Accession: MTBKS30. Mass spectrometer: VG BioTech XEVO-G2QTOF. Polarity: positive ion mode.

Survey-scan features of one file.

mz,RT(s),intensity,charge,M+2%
558.089,56,6.1e2,-,-
228.049,56,4.8e2,-,-
133.049,56,3.7e2,-,-
128.040,56,3.7e2,-,-
186.076,56,2.7e2,-,-
147.068,56,7.0e2,-,-
243.027,56,4.0e2,-,-
836.115,56,3.2e2,-,-
307.106,56,3.2e2,-,-
139.059,56,2.9e2,-,-
271.081,56,5.2e2,-,-
505.175,56,3.3e2,-,-
280.055,56,3.0e2,-,-
739.158,56,5.1e2,-,-
294.001,56,5.0e2,-,-
144.101,56,4.6e2,-,-
147.061,56,3.7e2,-,-
712.196,56,3.4e2,2,-
348.067,57,5.5e2,-,-
603.160,57,4.4e2,-,-
838.125,57,4.4e2,1,-
128.106,57,3.4e2,-,-
487.169,57,2.9e2,-,-
173.023,57,2.7e2,-,-
783.207,57,5.6e2,-,-
423.092,57,3.0e2,-,-
143.125,57,7.3e2,-,-
837.152,57,5.8e2,-,-
705.175,57,3.2e2,-,-
95.048,57,2.8e2,-,-
99.043,57,6.9e2,-,-
139.039,57,6.8e2,-,-
174.040,57,4.5e2,-,-
146.117,57,4.4e2,-,-
838.139,57,4.0e2,-,-
324.012,57,3.7e2,-,-
205.118,57,3.2e2,-,-
157.049,57,7.0e2,-,-
157.013,57,6.0e2,-,-
131.035,57,3.8e2,-,-
433.026,57,3.6e2,-,-
158.119,57,3.1e2,-,-
712.205,57,3.0e2,-,-
370.082,57,6.8e2,-,-
397.040,57,5.9e2,-,-
289.093,57,5.8e2,-,-
128.109,57,4.1e2,-,-
113.023,57,3.5e2,-,-
307.099,57,2.9e2,-,-
204.089,57,5.8e2,-,-
494.005,57,4.8e2,-,-
999.175,57,3.7e2,-,-
289.055,57,2.8e2,-,-
157.053,57,5.0e2,-,-
143.033,57,4.9e2,-,-
150.077,57,4.9e2,-,-
104.106,57,4.6e2,-,-
198.147,57,3.7e2,-,-
836.123,58,5.3e2,-,-
128.070,58,3.3e2,-,-
541.636,58,3.0e2,-,-
410.010,58,3.0e2,-,-
307.087,58,2.9e2,-,-
544.140,58,4.2e2,-,-
738.131,58,3.5e2,-,-
241.153,58,3.2e2,-,-
505.183,58,2.8e2,-,-
294.190,58,2.8e2,-,-
124.039,58,7.0e2,-,-
558.081,58,4.9e2,-,-
265.015,58,3.1e2,-,-
622.169,58,3.1e2,-,-
277.033,58,7.2e2,-,-
102.091,58,3.7e2,-,-
233.982,58,3.3e2,-,-
650.210,58,3.3e2,-,-
324.022,58,3.1e2,-,-
656.066,58,2.9e2,-,-
487.162,58,2.8e2,-,-
174.076,58,6.8e2,-,-
277.029,58,6.3e2,-,-
186.999,58,6.1e2,-,-
490.172,58,5.2e2,-,-
128.043,58,3.8e2,-,-
111.041,58,3.6e2,-,-
496.018,58,3.3e2,1,-
368.009,58,2.8e2,-,-
321.958,58,6.2e2,-,-
603.161,58,3.7e2,-,-
251.139,58,3.5e2,-,-
307.082,58,3.2e2,-,-
576.107,58,5.5e2,1,-
531.062,58,4.9e2,-,-
187.113,58,4.7e2,-,-
346.050,58,3.8e2,-,-
157.024,58,2.9e2,-,-
161.045,58,2.7e2,-,-
378.027,58,2.7e2,-,-
193.067,58,7.2e2,-,-
305.999,58,4.5e2,-,-
